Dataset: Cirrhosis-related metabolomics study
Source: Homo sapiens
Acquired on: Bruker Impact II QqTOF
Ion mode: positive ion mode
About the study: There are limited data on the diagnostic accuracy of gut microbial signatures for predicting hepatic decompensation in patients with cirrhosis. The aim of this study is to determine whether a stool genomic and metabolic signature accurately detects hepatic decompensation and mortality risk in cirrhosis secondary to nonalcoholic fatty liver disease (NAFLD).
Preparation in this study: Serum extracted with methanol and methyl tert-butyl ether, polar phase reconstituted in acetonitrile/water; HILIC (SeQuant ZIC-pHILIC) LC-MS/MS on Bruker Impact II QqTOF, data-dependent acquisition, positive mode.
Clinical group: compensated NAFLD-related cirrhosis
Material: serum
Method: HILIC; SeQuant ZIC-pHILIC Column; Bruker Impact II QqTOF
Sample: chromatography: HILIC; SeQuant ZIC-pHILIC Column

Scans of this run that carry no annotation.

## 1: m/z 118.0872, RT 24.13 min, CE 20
118.0871 (rel. 100)

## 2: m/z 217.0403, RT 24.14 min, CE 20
98.9755 (rel. 100),
116.9860 (rel. 36)

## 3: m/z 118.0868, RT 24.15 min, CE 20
118.0870 (rel. 100)

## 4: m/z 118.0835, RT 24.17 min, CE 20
118.0866 (rel. 100)

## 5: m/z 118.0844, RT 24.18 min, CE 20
118.0867 (rel. 100)

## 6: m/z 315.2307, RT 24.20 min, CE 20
315.2303 (rel. 100)

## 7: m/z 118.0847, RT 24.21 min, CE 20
118.0871 (rel. 100)

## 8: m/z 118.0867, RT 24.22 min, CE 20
118.0867 (rel. 100)

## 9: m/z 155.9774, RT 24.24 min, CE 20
98.9762 (rel. 100)

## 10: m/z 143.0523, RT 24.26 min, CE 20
83.0218 (rel. 100)

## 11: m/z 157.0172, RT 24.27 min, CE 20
98.9754 (rel. 100)

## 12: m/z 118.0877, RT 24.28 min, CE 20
118.0860 (rel. 100)

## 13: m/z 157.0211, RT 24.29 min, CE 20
98.9762 (rel. 100),
116.9868 (rel. 49)

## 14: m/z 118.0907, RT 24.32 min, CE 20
118.0873 (rel. 100)

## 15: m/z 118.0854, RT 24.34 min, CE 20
118.0863 (rel. 100)

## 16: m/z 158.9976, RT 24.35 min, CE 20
98.9759 (rel. 100)

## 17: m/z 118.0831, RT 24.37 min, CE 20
72.0808 (rel. 54),
118.0868 (rel. 100)

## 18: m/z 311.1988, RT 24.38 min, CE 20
223.1129 (rel. 99),
311.1992 (rel. 100)

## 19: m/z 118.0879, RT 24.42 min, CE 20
118.0863 (rel. 100)

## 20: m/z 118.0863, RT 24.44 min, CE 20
72.0809 (rel. 54),
118.0866 (rel. 100)

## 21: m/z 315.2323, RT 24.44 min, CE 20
315.2328 (rel. 100)

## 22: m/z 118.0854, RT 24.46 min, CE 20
118.0871 (rel. 100)

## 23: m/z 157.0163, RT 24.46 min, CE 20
98.9753 (rel. 100)

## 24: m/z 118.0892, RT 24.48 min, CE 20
118.0869 (rel. 100)

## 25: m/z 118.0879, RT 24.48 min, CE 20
118.0868 (rel. 100)

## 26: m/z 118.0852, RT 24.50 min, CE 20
118.0870 (rel. 100)

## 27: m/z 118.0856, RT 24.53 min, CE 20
118.0865 (rel. 100)

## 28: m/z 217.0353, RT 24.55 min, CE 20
98.9753 (rel. 100),
116.9865 (rel. 40)

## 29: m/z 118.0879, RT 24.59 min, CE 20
72.0806 (rel. 71),
118.0867 (rel. 100)

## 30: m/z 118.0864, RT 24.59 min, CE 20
118.0859 (rel. 100)

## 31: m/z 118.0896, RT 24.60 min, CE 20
118.0872 (rel. 100)

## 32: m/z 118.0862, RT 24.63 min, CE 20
118.0864 (rel. 100)

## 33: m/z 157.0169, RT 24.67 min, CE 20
98.9750 (rel. 100)

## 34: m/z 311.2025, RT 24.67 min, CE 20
311.1992 (rel. 100)

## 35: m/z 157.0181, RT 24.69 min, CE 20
98.9758 (rel. 100)

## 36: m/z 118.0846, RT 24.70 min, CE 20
118.0856 (rel. 100)

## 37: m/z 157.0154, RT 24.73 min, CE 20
98.9751 (rel. 100)

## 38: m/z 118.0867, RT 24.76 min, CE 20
118.0873 (rel. 100)

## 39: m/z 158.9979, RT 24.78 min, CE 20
98.9758 (rel. 100)

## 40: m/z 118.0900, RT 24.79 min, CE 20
118.0865 (rel. 100)

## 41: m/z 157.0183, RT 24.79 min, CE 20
98.9759 (rel. 100)

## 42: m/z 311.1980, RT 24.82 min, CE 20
311.2019 (rel. 100)

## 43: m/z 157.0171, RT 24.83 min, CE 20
98.9764 (rel. 100)

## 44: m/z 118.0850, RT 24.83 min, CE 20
118.0862 (rel. 100)

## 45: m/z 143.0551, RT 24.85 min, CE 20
83.0223 (rel. 100)

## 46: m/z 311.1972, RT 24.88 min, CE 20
311.2013 (rel. 100)

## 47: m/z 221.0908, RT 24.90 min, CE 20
98.9756 (rel. 100)

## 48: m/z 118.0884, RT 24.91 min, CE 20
118.0879 (rel. 100)

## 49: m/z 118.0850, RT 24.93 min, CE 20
118.0881 (rel. 100)

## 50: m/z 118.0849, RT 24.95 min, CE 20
118.0873 (rel. 100)

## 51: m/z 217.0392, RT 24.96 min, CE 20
98.9757 (rel. 100),
134.9976 (rel. 25)

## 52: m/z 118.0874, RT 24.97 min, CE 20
118.0868 (rel. 100)

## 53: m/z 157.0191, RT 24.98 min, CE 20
98.9753 (rel. 100)

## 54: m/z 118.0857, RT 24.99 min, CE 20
118.0863 (rel. 100)

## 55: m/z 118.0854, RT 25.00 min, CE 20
118.0878 (rel. 100)

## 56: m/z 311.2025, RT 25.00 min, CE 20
311.1997 (rel. 100)

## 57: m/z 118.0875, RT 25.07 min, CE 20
118.0869 (rel. 100)

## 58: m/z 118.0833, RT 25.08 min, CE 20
72.0807 (rel. 55),
118.0868 (rel. 100)

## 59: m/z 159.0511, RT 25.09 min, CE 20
98.9756 (rel. 100)

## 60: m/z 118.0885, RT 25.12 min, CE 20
118.0862 (rel. 100)
